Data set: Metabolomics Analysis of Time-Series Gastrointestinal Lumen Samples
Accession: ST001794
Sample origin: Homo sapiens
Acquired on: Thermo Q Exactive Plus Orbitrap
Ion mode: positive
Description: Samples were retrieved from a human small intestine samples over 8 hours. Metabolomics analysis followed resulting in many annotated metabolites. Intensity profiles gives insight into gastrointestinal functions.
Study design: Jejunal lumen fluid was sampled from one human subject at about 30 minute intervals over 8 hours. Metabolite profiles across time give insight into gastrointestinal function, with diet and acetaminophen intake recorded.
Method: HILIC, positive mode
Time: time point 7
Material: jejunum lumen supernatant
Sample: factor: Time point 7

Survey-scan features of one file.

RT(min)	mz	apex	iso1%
14.54	214.032	6.4e5	-
14.55	113.108	3.8e5	-
14.56	83.061	6.8e5	-
14.56	214.034	6.3e5	11
14.56	214.145	4.2e5	-
14.56	80.050	2.7e5	-
14.58	102.128	5.1e5	-
14.58	111.092	4.9e5	-
14.58	95.049	4.2e5	-
14.59	83.061	6.7e5	4
14.59	72.081	2.9e5	-
14.59	214.151	4.0e5	-
14.60	135.102	6.7e5	-
14.62	214.034	6.5e5	-
14.62	102.128	5.1e5	5
14.63	214.031	5.2e5	-
14.64	115.123	2.2e5	-
14.64	101.079	6.2e5	-
14.64	198.177	2.2e5	-
14.66	214.036	4.0e5	-
14.67	135.102	6.9e5	-
14.67	214.032	6.0e5	12
14.67	102.128	5.2e5	-
14.69	60.045	8.0e5	-
14.69	83.061	6.0e5	-
14.69	214.068	2.0e5	-
14.70	198.177	2.1e5	-
14.71	83.061	6.6e5	8
14.72	101.080	5.6e5	4
14.73	60.045	8.3e5	-
14.74	118.066	2.5e6	-
14.74	77.039	1.6e6	-
14.74	83.061	6.3e5	-
14.75	75.100	3.8e5	-
14.76	196.174	3.8e5	-
14.76	198.190	2.4e5	-
14.77	214.035	5.3e5	-
14.77	102.128	4.6e5	-
14.77	135.102	6.9e5	-
14.77	83.061	6.5e5	-
14.77	80.050	2.2e5	-
14.78	101.080	5.5e5	4
14.79	77.039	1.8e6	8
14.79	214.146	6.4e5	-
14.80	60.045	8.9e5	-
14.80	92.037	4.7e5	-
14.81	101.079	5.9e5	-
14.81	114.092	4.1e5	-
14.81	214.032	6.0e5	-
14.81	102.128	4.5e5	-
14.82	214.029	2.1e5	-
14.85	198.177	2.2e5	-
14.85	151.097	4.4e5	-
14.86	60.045	7.9e5	-
14.86	114.092	3.9e5	-
14.86	72.081	2.5e5	-
14.86	77.039	1.8e6	8
14.86	214.146	6.3e5	-
14.86	119.069	2.6e5	-
14.89	101.079	5.7e5	-
14.89	111.092	5.0e5	6
14.89	214.150	4.4e5	-
14.90	60.045	8.5e5	-
14.90	102.128	4.4e5	-
14.91	122.097	1.7e6	-
14.92	83.061	6.8e5	-
14.92	101.079	5.4e5	-
14.94	214.030	4.4e5	7
14.94	114.092	4.1e5	-
14.95	102.128	4.7e5	-
14.96	142.004	1.9e5	-
14.97	60.045	7.9e5	-
14.97	83.061	6.4e5	-
14.97	214.144	3.6e5	-
